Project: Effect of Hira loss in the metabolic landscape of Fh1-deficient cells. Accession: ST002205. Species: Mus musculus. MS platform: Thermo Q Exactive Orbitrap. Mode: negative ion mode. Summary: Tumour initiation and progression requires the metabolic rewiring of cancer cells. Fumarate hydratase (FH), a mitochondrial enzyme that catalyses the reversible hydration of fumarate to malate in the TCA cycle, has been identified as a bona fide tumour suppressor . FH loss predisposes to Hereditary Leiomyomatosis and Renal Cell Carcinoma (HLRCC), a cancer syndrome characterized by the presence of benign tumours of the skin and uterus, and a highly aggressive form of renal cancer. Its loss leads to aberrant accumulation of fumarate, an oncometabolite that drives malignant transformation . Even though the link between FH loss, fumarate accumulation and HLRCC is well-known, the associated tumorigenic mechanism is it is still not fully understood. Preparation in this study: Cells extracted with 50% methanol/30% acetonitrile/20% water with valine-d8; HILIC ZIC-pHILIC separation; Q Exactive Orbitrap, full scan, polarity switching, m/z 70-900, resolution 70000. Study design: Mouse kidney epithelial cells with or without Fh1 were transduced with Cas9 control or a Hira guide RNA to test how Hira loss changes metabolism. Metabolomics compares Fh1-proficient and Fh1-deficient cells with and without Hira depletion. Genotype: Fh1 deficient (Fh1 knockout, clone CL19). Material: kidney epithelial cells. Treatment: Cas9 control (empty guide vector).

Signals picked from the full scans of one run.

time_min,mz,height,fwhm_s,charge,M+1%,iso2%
8.62,139.007,5.1e6,32,-,-,-
8.62,242.052,2.2e6,40,1,7,-
8.64,118.051,8.1e7,15,1,4,1
8.64,298.115,6.0e7,15,1,11,2
8.64,366.110,7.1e6,28,-,-,-
8.64,306.101,4.6e6,13,1,12,-
8.64,329.140,1.2e6,14,1,10,-
8.66,368.110,3.7e6,28,1,20,3
8.66,72.009,1.4e6,13,-,-,-
8.66,305.105,1.2e6,13,-,-,-
8.68,131.046,1.2e6,15,1,7,-
8.70,101.061,2.3e6,15,-,-,-
8.73,367.106,2.8e7,28,-,-,-
8.73,101.024,1.5e6,54,-,-,-
8.73,71.014,1.2e6,28,-,-,-
8.73,124.007,1.0e6,3,-,-,-
8.75,195.051,6.4e6,20,1,7,-
8.75,547.170,2.7e6,25,1,23,-
8.75,113.025,2.2e6,29,-,-,-
8.75,171.007,1.9e6,10,-,-,-
8.75,143.108,1.7e6,10,-,-,-
8.75,119.035,1.3e6,36,-,-,-
8.79,215.033,4.1e7,6,1,7,35
8.79,166.055,1.7e7,135,1,5,4
8.79,89.024,4.5e6,40,1,4,-
8.79,246.058,1.5e6,3,-,-,-
8.79,217.049,1.1e6,3,-,-,-
8.89,304.071,7.2e6,20,-,-,-
8.95,126.003,8.5e6,8,1,3,1
8.97,335.096,2.1e6,16,1,12,9
8.97,157.124,2.1e6,75,-,-,-
8.97,143.108,1.9e6,65,-,-,-
8.97,124.003,1.3e6,6,-,-,-
8.98,249.023,7.9e6,9,1,4,9
8.98,115.077,2.5e6,53,-,-,-
8.98,130.051,1.7e6,13,1,7,-
8.98,93.035,1.1e6,13,-,-,-
9.00,124.008,2.0e8,16,1,0,1
9.00,88.040,6.3e6,5,-,-,-
9.00,125.011,4.1e6,16,-,-,-
